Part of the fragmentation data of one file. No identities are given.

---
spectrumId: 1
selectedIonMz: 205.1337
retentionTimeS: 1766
mz_values: [205.1337]
intensity_values: [999]
